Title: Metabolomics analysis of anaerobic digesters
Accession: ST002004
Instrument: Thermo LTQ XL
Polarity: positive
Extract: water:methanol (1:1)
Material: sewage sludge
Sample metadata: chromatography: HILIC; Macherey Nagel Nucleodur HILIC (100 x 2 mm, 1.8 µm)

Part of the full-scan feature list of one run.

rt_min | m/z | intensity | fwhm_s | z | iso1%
10.17 | 286.120 | 4.9e4 | 35 | - | -
10.17 | 320.106 | 3.7e4 | 19 | - | -
10.17 | 325.072 | 1.4e4 | 6 | - | -
10.17 | 320.012 | 1.2e4 | 14 | - | -
10.18 | 101.071 | 5.2e4 | 11 | - | -
10.18 | 643.085 | 2.1e4 | 26 | - | -
10.18 | 306.264 | 8.0e3 | 5 | - | -
10.20 | 274.274 | 1.9e4 | 19 | - | -
10.20 | 222.112 | 1.3e4 | 14 | - | -
10.20 | 267.172 | 9.2e3 | 8 | - | -
10.21 | 229.155 | 1.9e4 | 13 | - | -
10.21 | 289.113 | 1.6e4 | 19 | - | -
10.26 | 288.110 | 2.0e5 | 57 | - | -
10.26 | 268.097 | 4.6e4 | 4 | - | -
10.26 | 277.052 | 3.1e4 | 17 | - | -
10.26 | 222.152 | 1.3e4 | 5 | - | -
10.26 | 77.004 | 1.2e4 | 5 | - | -
10.26 | 451.213 | 1.0e4 | 8 | - | -
10.27 | 343.022 | 2.2e4 | 13 | - | -
10.27 | 146.094 | 1.9e4 | 11 | - | -
10.27 | 150.095 | 1.0e4 | 7 | - | -
10.27 | 331.197 | 8.1e3 | 10 | - | -
10.29 | 164.113 | 8.8e4 | 18 | - | -
10.29 | 164.117 | 3.1e4 | 15 | - | -
10.29 | 164.080 | 1.9e4 | 15 | - | -
10.30 | 119.089 | 2.1e4 | 15 | - | -
10.30 | 158.012 | 1.1e4 | 16 | - | -
10.30 | 146.099 | 1.0e4 | 8 | - | -
10.32 | 60.044 | 3.8e5 | 23 | - | -
10.32 | 165.109 | 2.6e5 | 13 | 1 | 6
10.32 | 101.071 | 7.5e4 | 8 | - | -
10.32 | 570.163 | 7.3e4 | 7 | - | -
10.32 | 281.189 | 6.3e4 | 7 | - | -
10.32 | 192.141 | 5.5e4 | 19 | - | -
10.32 | 382.042 | 3.1e4 | 13 | - | -
10.32 | 197.059 | 3.0e4 | 18 | - | -
10.32 | 364.091 | 1.9e4 | 27 | - | -
10.32 | 401.036 | 1.5e4 | 19 | - | -
10.32 | 571.220 | 1.2e4 | 6 | - | -
10.32 | 124.095 | 9.4e3 | 10 | - | -
10.32 | 81.044 | 9.2e3 | 14 | - | -
10.33 | 449.216 | 7.8e4 | 10 | - | -
10.33 | 158.996 | 4.5e4 | 17 | - | -
10.33 | 81.988 | 2.7e4 | 14 | - | -
10.33 | 330.151 | 2.0e4 | 17 | - | -
10.33 | 523.302 | 1.8e4 | 15 | - | -
10.33 | 226.122 | 1.8e4 | 12 | - | -
10.34 | 263.178 | 6.4e4 | 11 | - | -
10.34 | 212.086 | 2.6e4 | 12 | - | -
10.36 | 123.091 | 1.6e5 | 16 | - | -
10.36 | 164.113 | 5.4e4 | 8 | - | -
10.36 | 246.206 | 4.5e4 | 11 | - | -
10.36 | 326.066 | 3.8e4 | 19 | - | -
10.36 | 218.033 | 2.9e4 | 18 | - | -
10.36 | 378.979 | 2.6e4 | 7 | - | -
10.36 | 242.087 | 1.5e4 | 32 | - | -
10.36 | 164.049 | 1.5e4 | 18 | - | -
10.36 | 164.118 | 1.4e4 | 13 | - | -
10.36 | 138.938 | 9.5e3 | 12 | - | -
10.37 | 60.044 | 3.8e5 | 9 | - | -
10.37 | 176.139 | 2.5e5 | 10 | 1 | 5
10.37 | 136.940 | 7.5e4 | 11 | - | -
10.37 | 181.028 | 7.2e4 | 17 | - | -
10.37 | 326.068 | 5.3e4 | 12 | - | -
10.37 | 609.176 | 2.8e4 | 8 | - | -
10.37 | 158.012 | 2.6e4 | 7 | - | -
10.37 | 196.952 | 2.5e4 | 9 | - | -
10.37 | 479.275 | 1.5e4 | 12 | - | -
10.37 | 146.094 | 1.4e4 | 9 | - | -
10.37 | 260.044 | 1.4e4 | 13 | - | -
10.37 | 104.107 | 1.2e4 | 7 | - | -
10.37 | 303.054 | 1.2e4 | 7 | - | -
10.37 | 214.084 | 1.1e4 | 12 | - | -
10.39 | 104.992 | 1.5e5 | 4 | - | -
10.39 | 116.070 | 3.4e4 | 7 | - | -
10.39 | 170.128 | 3.0e4 | 15 | - | -
10.39 | 178.125 | 2.8e4 | 18 | - | -
10.39 | 199.039 | 2.1e4 | 12 | - | -
10.39 | 204.141 | 1.8e4 | 11 | - | -
10.39 | 279.159 | 1.5e4 | 4 | - | -
10.39 | 288.117 | 1.4e4 | 8 | - | -
10.39 | 567.328 | 1.3e4 | 19 | - | -
10.40 | 140.001 | 7.5e4 | 16 | - | -
10.40 | 219.017 | 5.6e4 | 12 | - | -
10.40 | 363.006 | 5.3e4 | 7 | - | -
10.40 | 324.064 | 1.5e4 | 8 | - | -
10.40 | 246.145 | 1.4e4 | 9 | - | -
10.40 | 269.100 | 9.9e3 | 4 | - | -
10.42 | 218.943 | 1.8e4 | 7 | - | -
10.43 | 180.978 | 9.9e4 | 6 | - | -
10.43 | 450.649 | 4.1e4 | 4 | - | -
10.43 | 243.279 | 3.1e4 | 5 | - | -
10.43 | 419.276 | 2.2e4 | 11 | - | -
10.43 | 96.921 | 2.1e4 | 6 | - | -
10.43 | 278.955 | 1.6e4 | 7 | - | -
10.45 | 347.032 | 1.8e5 | 9 | 1 | 8
10.45 | 593.202 | 1.5e5 | 4 | 1 | 21
10.45 | 366.054 | 1.6e4 | 4 | - | -
10.45 | 375.251 | 1.5e4 | 7 | - | -
10.45 | 451.151 | 8.8e3 | 4 | - | -
10.46 | 105.042 | 3.5e5 | 4 | - | -
10.46 | 140.068 | 1.8e5 | 9 | - | -
10.46 | 156.042 | 3.2e4 | 12 | - | -
10.46 | 463.303 | 3.0e4 | 16 | - | -
10.48 | 369.014 | 8.6e4 | 10 | - | -
10.48 | 277.062 | 7.8e4 | 10 | - | -
10.48 | 299.044 | 6.8e4 | 10 | - | -
10.48 | 406.073 | 3.8e4 | 5 | - | -
10.48 | 568.176 | 3.3e4 | 12 | - | -
10.48 | 451.018 | 3.2e4 | 5 | - | -
10.48 | 239.113 | 2.9e4 | 15 | - | -
10.49 | 331.081 | 4.0e4 | 6 | - | -
10.49 | 576.087 | 1.8e4 | 4 | - | -
10.51 | 381.047 | 2.7e4 | 14 | - | -
10.51 | 268.081 | 1.5e4 | 12 | - | -
10.52 | 239.101 | 5.3e4 | 12 | - | -
10.52 | 239.111 | 5.0e4 | 15 | - | -
10.52 | 239.112 | 4.5e4 | 6 | - | -
10.52 | 186.985 | 4.3e4 | 23 | - | -
10.52 | 261.083 | 3.9e4 | 12 | - | -
10.52 | 551.355 | 2.1e4 | 18 | - | -
10.52 | 590.157 | 2.0e4 | 9 | - | -
10.52 | 173.787 | 1.7e4 | 15 | - | -
10.52 | 546.194 | 1.1e4 | 8 | - | -
10.54 | 186.990 | 7.8e4 | 3 | - | -
10.54 | 239.099 | 5.0e4 | 11 | - | -
10.54 | 261.093 | 3.5e4 | 20 | - | -
10.54 | 239.095 | 2.8e4 | 8 | - | -
10.54 | 240.103 | 2.6e4 | 14 | - | -
10.55 | 269.004 | 4.7e4 | 5 | - | -
10.55 | 477.206 | 3.2e4 | 8 | - | -
10.55 | 625.154 | 2.4e4 | 10 | - | -
10.56 | 529.078 | 1.2e5 | 17 | - | -
10.56 | 499.187 | 4.9e4 | 8 | - | -
10.56 | 543.150 | 3.8e4 | 6 | - | -
10.56 | 367.069 | 3.4e4 | 12 | - | -
10.56 | 186.984 | 2.9e4 | 17 | - | -
10.56 | 186.983 | 2.5e4 | 10 | - | -
10.56 | 268.978 | 1.5e4 | 4 | - | -
10.58 | 447.076 | 2.7e5 | 12 | 1 | 12
10.58 | 611.082 | 7.4e4 | 12 | - | -
10.58 | 186.986 | 4.6e4 | 16 | - | -
10.58 | 521.167 | 3.3e4 | 8 | - | -
10.58 | 341.029 | 2.6e4 | 15 | - | -
10.58 | 93.808 | 1.5e4 | 14 | - | -
10.59 | 186.991 | 1.0e5 | 3 | - | -
10.61 | 105.012 | 2.0e4 | 10 | - | -
10.61 | 90.976 | 1.6e4 | 9 | - | -
10.64 | 366.077 | 6.6e4 | 15 | - | -
10.64 | 187.069 | 4.3e4 | 25 | - | -
10.64 | 693.087 | 3.8e4 | 19 | - | -
10.65 | 186.991 | 1.7e5 | 12 | - | -
10.65 | 187.006 | 4.1e4 | 22 | - | -
10.65 | 283.074 | 2.8e4 | 3 | - | -
10.65 | 351.010 | 2.6e4 | 19 | - | -
10.65 | 325.071 | 2.5e4 | 9 | - | -
10.65 | 269.127 | 2.2e4 | 31 | - | -
10.65 | 164.029 | 1.7e4 | 18 | - | -
10.67 | 187.003 | 6.5e4 | 30 | - | -
10.67 | 82.945 | 3.0e4 | 5 | - | -
10.67 | 105.242 | 1.4e4 | 4 | - | -
10.68 | 186.999 | 1.6e5 | 34 | - | -
10.68 | 82.026 | 1.1e5 | 31 | - | -
10.68 | 269.004 | 9.1e4 | 28 | - | -
10.68 | 65.013 | 3.1e4 | 31 | - | -
10.68 | 120.519 | 1.6e4 | 18 | - | -
10.70 | 413.085 | 1.9e4 | 11 | - | -
10.71 | 517.013 | 1.9e4 | 7 | - | -
10.72 | 134.019 | 1.5e4 | 8 | - | -
10.74 | 146.019 | 3.8e5 | 22 | - | -
10.74 | 64.015 | 1.4e5 | 4 | - | -
10.74 | 104.976 | 4.9e4 | 10 | - | -
10.74 | 598.014 | 4.2e4 | 15 | - | -
10.74 | 105.016 | 1.6e4 | 16 | - | -
10.75 | 490.962 | 3.4e4 | 19 | - | -
10.75 | 254.983 | 2.3e4 | 22 | - | -
10.75 | 283.049 | 1.5e4 | 14 | - | -
10.77 | 268.979 | 4.7e4 | 15 | - | -
10.77 | 268.976 | 4.5e4 | 10 | - | -
10.77 | 761.020 | 4.4e4 | 16 | - | -
10.77 | 187.007 | 4.1e4 | 30 | - | -
10.78 | 244.954 | 1.1e5 | 45 | - | -
10.78 | 530.981 | 3.6e4 | 23 | - | -
10.78 | 408.960 | 3.4e4 | 31 | - | -
10.78 | 268.979 | 3.2e4 | 14 | - | -
10.78 | 495.087 | 1.6e4 | 7 | - | -
10.80 | 104.989 | 1.7e5 | 16 | - | -
10.80 | 128.953 | 7.7e4 | 21 | - | -
10.80 | 104.985 | 5.9e4 | 16 | - | -
10.80 | 104.982 | 4.8e4 | 12 | - | -
10.80 | 269.014 | 4.0e4 | 7 | - | -
10.80 | 105.005 | 4.0e4 | 9 | - | -
10.80 | 269.012 | 3.8e4 | 13 | - | -
10.80 | 435.009 | 3.3e4 | 19 | - | -
10.80 | 51.115 | 1.2e4 | 5 | - | -
10.81 | 186.991 | 1.9e5 | 6 | - | -
10.81 | 187.000 | 1.7e5 | 27 | - | -
10.81 | 268.991 | 1.1e5 | 4 | - | -
10.81 | 679.015 | 1.1e5 | 15 | 1 | 25
10.81 | 106.996 | 6.4e4 | 18 | - | -
10.81 | 268.986 | 3.8e4 | 20 | - | -
10.81 | 186.975 | 3.3e4 | 9 | - | -
10.83 | 597.010 | 2.3e5 | 20 | - | -
10.83 | 104.976 | 9.5e4 | 8 | - | -
10.83 | 269.006 | 9.0e4 | 27 | - | -
10.83 | 166.016 | 5.4e4 | 19 | - | -
10.83 | 269.010 | 4.0e4 | 24 | - | -
10.83 | 88.075 | 3.6e4 | 11 | - | -
10.83 | 326.068 | 3.3e4 | 11 | - | -
10.83 | 187.008 | 2.9e4 | 28 | - | -
10.83 | 351.012 | 2.7e4 | 6 | - | -
10.83 | 61.310 | 2.4e4 | 50 | - | -
10.83 | 66.149 | 2.4e4 | 69 | - | -
10.83 | 194.604 | 1.9e4 | 35 | - | -
10.84 | 434.008 | 1.0e5 | 30 | - | -
10.84 | 326.957 | 4.6e4 | 25 | - | -
10.84 | 186.958 | 3.2e4 | 26 | - | -
10.84 | 268.935 | 2.2e4 | 15 | - | -
10.84 | 269.062 | 1.7e4 | 11 | - | -
10.84 | 590.992 | 1.5e4 | 20 | - | -
10.85 | 93.808 | 2.2e4 | 18 | - | -
10.85 | 551.354 | 1.8e4 | 13 | - | -
10.87 | 508.990 | 2.0e4 | 18 | - | -
10.88 | 186.991 | 1.1e5 | 14 | - | -
10.90 | 325.073 | 4.8e4 | 21 | - | -
10.90 | 268.988 | 3.2e4 | 13 | - | -
10.91 | 226.988 | 9.2e4 | 43 | - | -
10.91 | 186.979 | 2.9e4 | 31 | - | -
10.91 | 187.032 | 2.8e4 | 26 | - | -
10.93 | 330.060 | 1.9e4 | 12 | - | -
10.93 | 198.185 | 1.8e4 | 17 | - | -
10.94 | 59.060 | 2.5e5 | 14 | - | -
10.94 | 328.927 | 9.9e4 | 12 | - | -
10.94 | 492.933 | 4.1e4 | 8 | - | -
10.96 | 142.938 | 2.8e5 | 11 | - | -
10.96 | 246.924 | 1.3e5 | 16 | - | -
10.96 | 410.930 | 4.5e4 | 15 | - | -
10.96 | 517.012 | 1.5e4 | 9 | - | -
10.97 | 164.920 | 2.0e5 | 15 | - | -
10.97 | 447.077 | 2.6e4 | 16 | - | -
10.97 | 186.976 | 2.3e4 | 21 | - | -
10.97 | 367.979 | 1.4e4 | 12 | - | -
10.99 | 164.110 | 3.9e5 | 13 | - | -
10.99 | 268.985 | 3.1e4 | 20 | - | -
10.99 | 105.004 | 2.7e4 | 12 | - | -
10.99 | 451.648 | 1.6e4 | 5 | - | -
11.00 | 292.959 | 4.9e4 | 32 | - | -
11.00 | 106.971 | 2.2e4 | 41 | - | -
11.00 | 392.096 | 1.8e4 | 10 | - | -
11.00 | 105.117 | 1.5e4 | 5 | - | -
11.00 | 262.898 | 1.2e4 | 6 | - | -
11.01 | 246.951 | 3.8e4 | 37 | - | -
11.01 | 374.963 | 3.3e4 | 39 | - | -
11.01 | 186.981 | 2.0e4 | 12 | - | -
11.01 | 118.086 | 1.2e4 | 5 | - | -
11.03 | 186.992 | 1.1e5 | 11 | - | -
11.03 | 258.131 | 5.8e4 | 10 | - | -
11.03 | 658.092 | 2.1e4 | 24 | - | -
11.04 | 80.948 | 1.4e5 | 29 | - | -
11.04 | 82.026 | 8.6e4 | 27 | - | -
11.04 | 268.993 | 6.5e4 | 14 | - | -
11.04 | 508.990 | 2.8e4 | 28 | - | -
11.04 | 328.954 | 1.6e4 | 5 | - | -
11.04 | 274.105 | 1.5e4 | 6 | - | -
11.04 | 189.970 | 1.3e4 | 7 | - | -
11.06 | 452.635 | 3.3e4 | 21 | - | -
11.06 | 574.936 | 1.8e4 | 12 | - | -
11.07 | 105.008 | 6.9e4 | 13 | - | -
11.07 | 104.977 | 6.6e4 | 4 | - | -
11.07 | 448.979 | 5.6e4 | 31 | - | -
11.07 | 121.974 | 2.3e4 | 25 | - | -
11.09 | 59.060 | 4.1e5 | 8 | - | -
11.09 | 483.622 | 2.4e4 | 10 | - | -
11.09 | 105.005 | 1.7e4 | 10 | - | -
11.09 | 104.972 | 1.1e4 | 8 | - | -
11.10 | 104.977 | 4.5e4 | 7 | - | -
11.12 | 287.117 | 1.1e5 | 12 | - | -
11.12 | 308.088 | 2.5e4 | 16 | - | -
11.12 | 308.103 | 2.1e4 | 9 | - | -
11.13 | 413.085 | 2.9e4 | 18 | - | -
11.13 | 165.113 | 2.9e4 | 11 | - | -
11.13 | 510.058 | 1.6e4 | 7 | - | -
11.15 | 269.006 | 3.7e4 | 13 | - | -
11.15 | 269.011 | 2.6e4 | 16 | - | -
11.15 | 615.184 | 2.4e4 | 36 | - | -
11.15 | 180.987 | 1.6e4 | 8 | - | -
11.15 | 490.963 | 1.2e4 | 10 | - | -
11.16 | 325.069 | 2.5e4 | 6 | - | -
11.16 | 262.898 | 1.6e4 | 5 | - | -
11.17 | 82.945 | 4.5e4 | 43 | - | -
11.17 | 414.077 | 1.8e4 | 12 | - | -
11.19 | 105.000 | 5.3e4 | 44 | - | -
11.19 | 450.649 | 5.2e4 | 43 | - | -
11.19 | 105.023 | 5.0e4 | 11 | - | -
11.19 | 286.970 | 2.8e4 | 23 | - | -
11.19 | 375.251 | 2.4e4 | 22 | - | -
11.20 | 390.099 | 2.0e5 | 57 | 1 | 13
11.20 | 494.083 | 9.6e4 | 54 | - | -
11.20 | 162.951 | 5.9e4 | 24 | - | -
11.20 | 105.007 | 3.9e4 | 6 | - | -
11.20 | 594.206 | 2.5e4 | 23 | - | -
11.20 | 268.978 | 1.6e4 | 11 | - | -
11.20 | 120.102 | 1.4e4 | 4 | - | -
11.20 | 90.976 | 1.1e4 | 7 | - | -
11.22 | 146.018 | 1.9e5 | 23 | - | -
11.22 | 576.087 | 3.5e4 | 53 | - | -
11.22 | 434.010 | 2.6e4 | 12 | - | -
11.22 | 551.354 | 1.9e4 | 14 | - | -
11.22 | 93.808 | 1.7e4 | 17 | - | -
11.22 | 761.018 | 1.2e4 | 5 | - | -
11.23 | 326.068 | 4.3e4 | 5 | - | -
11.23 | 426.988 | 4.1e4 | 37 | - | -
11.23 | 464.127 | 1.8e4 | 8 | - | -
11.23 | 180.894 | 1.8e4 | 14 | - | -
11.23 | 64.019 | 1.7e4 | 10 | - | -
11.23 | 99.359 | 1.4e4 | 12 | - | -
11.25 | 106.971 | 3.1e4 | 14 | - | -
11.25 | 310.099 | 2.3e4 | 45 | - | -
11.25 | 106.996 | 2.0e4 | 17 | - | -
11.26 | 165.113 | 2.9e4 | 20 | - | -
11.26 | 612.985 | 1.5e4 | 5 | - | -
11.28 | 262.981 | 1.1e5 | 79 | - | -
11.28 | 81.988 | 4.5e4 | 12 | - | -
11.28 | 288.117 | 2.0e4 | 34 | - | -
11.28 | 491.610 | 1.2e4 | 12 | - | -
11.29 | 412.081 | 2.0e5 | 59 | - | -
11.29 | 366.976 | 1.2e5 | 73 | 1 | 12
11.29 | 82.945 | 4.0e4 | 10 | - | -
11.29 | 285.976 | 3.4e4 | 22 | - | -
11.29 | 524.623 | 2.1e4 | 14 | - | -
11.29 | 121.974 | 1.8e4 | 35 | - | -
11.31 | 344.985 | 8.5e4 | 66 | - | -
11.31 | 325.073 | 5.4e4 | 23 | - | -
11.31 | 65.013 | 2.0e4 | 26 | - | -
11.32 | 332.074 | 3.8e4 | 26 | - | -
11.32 | 451.151 | 2.7e4 | 30 | - | -
11.32 | 308.933 | 1.6e4 | 15 | - | -
11.32 | 106.045 | 1.5e4 | 31 | - | -
11.32 | 101.071 | 1.5e4 | 15 | - | -
11.33 | 186.991 | 6.3e4 | 14 | - | -
11.33 | 458.638 | 1.9e4 | 13 | - | -
11.35 | 483.622 | 2.8e4 | 11 | - | -
11.36 | 277.062 | 1.8e4 | 12 | - | -
11.38 | 597.172 | 2.6e4 | 14 | - | -
11.38 | 173.787 | 1.8e4 | 43 | - | -
11.38 | 104.980 | 1.6e4 | 15 | - | -
11.38 | 164.948 | 1.6e4 | 15 | - | -
11.39 | 128.953 | 3.9e4 | 20 | - | -
11.39 | 140.001 | 2.8e4 | 20 | - | -
11.39 | 463.625 | 2.6e4 | 26 | - | -
11.39 | 161.092 | 1.9e4 | 9 | - | -
11.39 | 194.601 | 1.6e4 | 39 | - | -
11.41 | 204.967 | 3.4e4 | 35 | - | -
11.41 | 320.094 | 2.7e4 | 38 | - | -
11.42 | 77.071 | 1.3e4 | 9 | - | -
11.44 | 658.090 | 1.7e4 | 11 | - | -
11.45 | 88.075 | 5.5e4 | 41 | - | -
11.45 | 428.055 | 5.1e4 | 11 | - | -
11.45 | 62.981 | 3.9e4 | 11 | - | -
11.45 | 140.001 | 3.5e4 | 8 | - | -
11.45 | 268.103 | 2.2e4 | 33 | - | -
11.47 | 187.001 | 3.4e4 | 13 | - | -
11.47 | 286.105 | 1.9e4 | 16 | - | -
11.48 | 81.988 | 5.0e4 | 8 | - | -
11.48 | 260.928 | 3.6e4 | 39 | - | -
11.48 | 308.088 | 2.9e4 | 17 | - | -
11.48 | 453.083 | 2.1e4 | 11 | - | -
11.48 | 539.255 | 1.2e4 | 5 | - | -
11.48 | 201.026 | 1.1e4 | 9 | - | -
11.51 | 464.127 | 1.9e4 | 8 | 2 | 73
11.52 | 325.073 | 1.0e5 | 28 | - | -
11.52 | 96.921 | 4.8e4 | 11 | - | -
11.52 | 332.074 | 3.9e4 | 4 | - | -
11.52 | 611.172 | 1.4e4 | 18 | - | -
11.52 | 299.044 | 1.3e4 | 30 | - | -
11.54 | 287.117 | 1.6e5 | 29 | - | -
11.54 | 121.969 | 2.2e4 | 50 | - | -
11.54 | 330.061 | 2.1e4 | 9 | - | -
11.55 | 136.940 | 2.2e5 | 8 | - | -
11.55 | 324.075 | 2.2e4 | 12 | - | -
11.55 | 510.057 | 1.9e4 | 24 | - | -
11.57 | 346.052 | 1.1e5 | 38 | - | -
11.57 | 366.054 | 3.5e4 | 20 | - | -
11.57 | 74.096 | 2.9e4 | 38 | - | -
11.57 | 308.089 | 2.8e4 | 21 | - | -
11.57 | 367.979 | 1.6e4 | 8 | - | -
11.57 | 435.251 | 1.5e4 | 18 | - | -
11.57 | 142.939 | 1.2e4 | 5 | - | -
11.57 | 363.006 | 1.1e4 | 18 | - | -
11.58 | 308.103 | 3.6e4 | 22 | - | -
11.58 | 286.120 | 3.3e4 | 10 | - | -
11.58 | 242.962 | 2.8e4 | 33 | - | -
11.60 | 331.080 | 2.9e4 | 8 | - | -
11.60 | 114.091 | 1.2e4 | 11 | - | -
11.61 | 277.062 | 1.5e4 | 31 | - | -
11.63 | 105.007 | 2.0e4 | 9 | - | -
11.64 | 326.067 | 6.9e4 | 29 | - | -
11.64 | 268.098 | 3.5e4 | 25 | - | -
11.64 | 62.981 | 2.3e4 | 17 | - | -
11.66 | 406.073 | 5.3e4 | 49 | - | -
